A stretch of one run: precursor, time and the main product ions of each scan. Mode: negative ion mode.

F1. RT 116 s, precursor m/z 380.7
tall, 20-100% | 126.9
medium, 5-20% | 380.7

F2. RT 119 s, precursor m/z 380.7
tall, 20-100% | 126.9
medium, 5-20% | 380.7

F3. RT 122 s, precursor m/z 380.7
tall, 20-100% | 126.9
medium, 5-20% | 380.7

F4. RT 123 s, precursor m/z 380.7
tall, 20-100% | 126.9
medium, 5-20% | 380.7

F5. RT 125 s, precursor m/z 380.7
tall, 20-100% | 126.9
medium, 5-20% | 380.7

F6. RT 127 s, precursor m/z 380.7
tall, 20-100% | 126.9
medium, 5-20% | 380.7

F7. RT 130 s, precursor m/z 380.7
tall, 20-100% | 126.9
medium, 5-20% | 380.7

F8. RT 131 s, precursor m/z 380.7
tall, 20-100% | 126.9
medium, 5-20% | 380.7

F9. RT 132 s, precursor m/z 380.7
tall, 20-100% | 126.9
medium, 5-20% | 380.7

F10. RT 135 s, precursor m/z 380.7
tall, 20-100% | 126.9
medium, 5-20% | 380.7

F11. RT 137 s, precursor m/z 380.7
tall, 20-100% | 126.9
medium, 5-20% | 380.7

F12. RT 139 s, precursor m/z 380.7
tall, 20-100% | 126.9
medium, 5-20% | 380.7

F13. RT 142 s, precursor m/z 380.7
tall, 20-100% | 126.9
medium, 5-20% | 380.7

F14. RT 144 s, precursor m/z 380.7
tall, 20-100% | 126.9
medium, 5-20% | 380.7

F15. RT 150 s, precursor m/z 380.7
tall, 20-100% | 126.9
medium, 5-20% | 380.7

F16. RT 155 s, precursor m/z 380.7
tall, 20-100% | 126.9
medium, 5-20% | 380.7

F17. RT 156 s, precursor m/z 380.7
tall, 20-100% | 126.9
medium, 5-20% | 380.7

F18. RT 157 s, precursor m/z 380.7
tall, 20-100% | 126.9
medium, 5-20% | 380.7

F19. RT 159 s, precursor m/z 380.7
tall, 20-100% | 126.9
medium, 5-20% | 380.7

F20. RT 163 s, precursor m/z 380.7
tall, 20-100% | 126.9
medium, 5-20% | 380.7

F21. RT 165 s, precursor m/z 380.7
tall, 20-100% | 126.9
medium, 5-20% | 380.7

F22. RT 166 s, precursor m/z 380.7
tall, 20-100% | 126.9
medium, 5-20% | 380.7

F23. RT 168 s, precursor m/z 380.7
tall, 20-100% | 126.9
medium, 5-20% | 380.7

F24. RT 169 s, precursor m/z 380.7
tall, 20-100% | 126.9
medium, 5-20% | 380.7

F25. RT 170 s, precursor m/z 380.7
tall, 20-100% | 126.9
medium, 5-20% | 380.7

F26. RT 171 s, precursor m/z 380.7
tall, 20-100% | 126.9
medium, 5-20% | 380.7

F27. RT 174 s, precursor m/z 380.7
tall, 20-100% | 126.9
medium, 5-20% | 380.7

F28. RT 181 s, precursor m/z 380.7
tall, 20-100% | 126.9
medium, 5-20% | 380.7

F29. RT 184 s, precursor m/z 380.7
tall, 20-100% | 126.9
medium, 5-20% | 380.7

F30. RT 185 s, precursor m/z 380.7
tall, 20-100% | 126.9
medium, 5-20% | 380.7

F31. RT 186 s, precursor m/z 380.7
tall, 20-100% | 126.9
medium, 5-20% | 380.7

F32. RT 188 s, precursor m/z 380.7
tall, 20-100% | 126.9
medium, 5-20% | 380.7

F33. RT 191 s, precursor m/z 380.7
tall, 20-100% | 126.9
medium, 5-20% | 380.7

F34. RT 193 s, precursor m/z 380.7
tall, 20-100% | 126.9
medium, 5-20% | 380.7

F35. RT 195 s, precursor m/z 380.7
tall, 20-100% | 126.9
medium, 5-20% | 380.7

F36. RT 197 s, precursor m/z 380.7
tall, 20-100% | 126.9
medium, 5-20% | 380.7

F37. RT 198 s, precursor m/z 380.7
tall, 20-100% | 126.9
medium, 5-20% | 380.7

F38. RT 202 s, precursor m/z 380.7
tall, 20-100% | 126.9
medium, 5-20% | 380.7

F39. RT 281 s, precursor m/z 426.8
tall, 20-100% | 126.9

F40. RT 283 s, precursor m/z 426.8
tall, 20-100% | 126.9, 191.1

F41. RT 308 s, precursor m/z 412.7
tall, 20-100% | 248.8, 250.8, 252.8
medium, 5-20% | 126.9, 158.9

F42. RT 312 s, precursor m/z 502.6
tall, 20-100% | 126.9, 342.7, 344.7, 421.7, 423.7, 425.7, 502.6
medium, 5-20% | 132.0, 340.7, 353.2, 400.9, 424.7

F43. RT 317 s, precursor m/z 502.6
tall, 20-100% | 342.7, 344.7, 421.7, 423.7, 502.6
medium, 5-20% | 126.9, 340.7, 346.7, 419.7, 424.7, 425.7

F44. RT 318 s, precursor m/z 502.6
tall, 20-100% | 126.9, 342.7, 421.7, 423.7, 425.7, 502.6
medium, 5-20% | 340.7, 344.7, 419.7, 421.6, 422.7, 424.7, 440.2

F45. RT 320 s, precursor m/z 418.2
tall, 20-100% | 163.1, 254.8, 418.2

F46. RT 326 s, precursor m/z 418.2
tall, 20-100% | 126.9, 135.1, 163.1, 190.1, 191.1, 199.1, 201.1, 226.1, 238.1, 252.1, 281.1, 418.2

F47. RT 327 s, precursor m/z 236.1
tall, 20-100% | 177.1

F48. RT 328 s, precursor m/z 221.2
tall, 20-100% | 205.1, 221.2

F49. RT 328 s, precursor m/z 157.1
tall, 20-100% | 116.9, 157.1

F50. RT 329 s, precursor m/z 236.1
tall, 20-100% | 192.1

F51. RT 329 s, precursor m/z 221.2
tall, 20-100% | 205.1, 221.2

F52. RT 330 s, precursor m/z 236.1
tall, 20-100% | 117.9, 177.1

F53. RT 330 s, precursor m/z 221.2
tall, 20-100% | 221.2

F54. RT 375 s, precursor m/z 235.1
tall, 20-100% | 177.1, 235.1

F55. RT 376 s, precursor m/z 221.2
tall, 20-100% | 221.2

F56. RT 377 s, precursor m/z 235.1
tall, 20-100% | 177.1

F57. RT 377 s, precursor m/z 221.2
tall, 20-100% | 221.2

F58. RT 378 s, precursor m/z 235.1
tall, 20-100% | 126.9

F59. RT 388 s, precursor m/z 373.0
tall, 20-100% | 215.0, 259.0, 260.0
medium, 5-20% | 216.0, 258.0

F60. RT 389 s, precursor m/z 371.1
tall, 20-100% | 213.0, 215.0, 257.0
medium, 5-20% | 221.1

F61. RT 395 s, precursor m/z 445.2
tall, 20-100% | 126.9, 277.9

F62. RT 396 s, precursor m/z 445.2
tall, 20-100% | 126.9

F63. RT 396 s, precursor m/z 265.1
tall, 20-100% | 265.1

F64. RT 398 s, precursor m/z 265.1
tall, 20-100% | 265.1
medium, 5-20% | 220.8

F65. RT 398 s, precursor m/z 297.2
tall, 20-100% | 183.0, 297.2

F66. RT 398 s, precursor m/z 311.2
tall, 20-100% | 311.2
medium, 5-20% | 201.4

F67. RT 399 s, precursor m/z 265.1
tall, 20-100% | 265.1
medium, 5-20% | 263.1

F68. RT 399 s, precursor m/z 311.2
tall, 20-100% | 311.2

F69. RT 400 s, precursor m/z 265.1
tall, 20-100% | 265.1

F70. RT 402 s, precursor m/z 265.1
tall, 20-100% | 265.1
medium, 5-20% | 126.9, 156.9

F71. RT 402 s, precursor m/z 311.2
tall, 20-100% | 311.2

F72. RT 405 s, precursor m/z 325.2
tall, 20-100% | 325.2

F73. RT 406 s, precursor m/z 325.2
tall, 20-100% | 325.2
medium, 5-20% | 197.0

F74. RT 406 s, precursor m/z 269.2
tall, 20-100% | 269.2, 269.2

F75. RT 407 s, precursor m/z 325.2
tall, 20-100% | 325.2

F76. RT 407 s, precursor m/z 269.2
tall, 20-100% | 269.2

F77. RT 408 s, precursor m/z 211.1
tall, 20-100% | 167.1

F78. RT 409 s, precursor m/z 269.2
tall, 20-100% | 269.2
medium, 5-20% | 144.9

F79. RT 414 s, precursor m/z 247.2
tall, 20-100% | 188.9

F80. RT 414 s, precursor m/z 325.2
tall, 20-100% | 325.2
medium, 5-20% | 197.0

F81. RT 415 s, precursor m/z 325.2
tall, 20-100% | 325.2

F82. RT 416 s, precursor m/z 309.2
tall, 20-100% | 309.2
medium, 5-20% | 126.9

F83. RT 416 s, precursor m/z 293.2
tall, 20-100% | 113.1, 188.9, 221.2, 236.1, 248.2, 293.2

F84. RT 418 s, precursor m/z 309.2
tall, 20-100% | 309.2

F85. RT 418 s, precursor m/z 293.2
tall, 20-100% | 188.9, 197.1, 221.1, 293.2

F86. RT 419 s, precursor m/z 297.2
tall, 20-100% | 183.1, 279.2, 297.2
medium, 5-20% | 113.1, 184.1

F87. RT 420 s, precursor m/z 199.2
tall, 20-100% | 199.2

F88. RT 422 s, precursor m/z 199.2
tall, 20-100% | 199.2

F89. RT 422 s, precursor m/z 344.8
tall, 20-100% | 126.9, 344.8

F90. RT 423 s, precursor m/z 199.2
tall, 20-100% | 199.2

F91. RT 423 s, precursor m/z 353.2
tall, 20-100% | 353.2
medium, 5-20% | 154.1

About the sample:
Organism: Asparagopsis taxiformis
MS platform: Bruker timsTOF
Time: Fall
Sampling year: 2022
Material: gametophyte thalli
Sample: temp: 26; site: Bat galim
Study: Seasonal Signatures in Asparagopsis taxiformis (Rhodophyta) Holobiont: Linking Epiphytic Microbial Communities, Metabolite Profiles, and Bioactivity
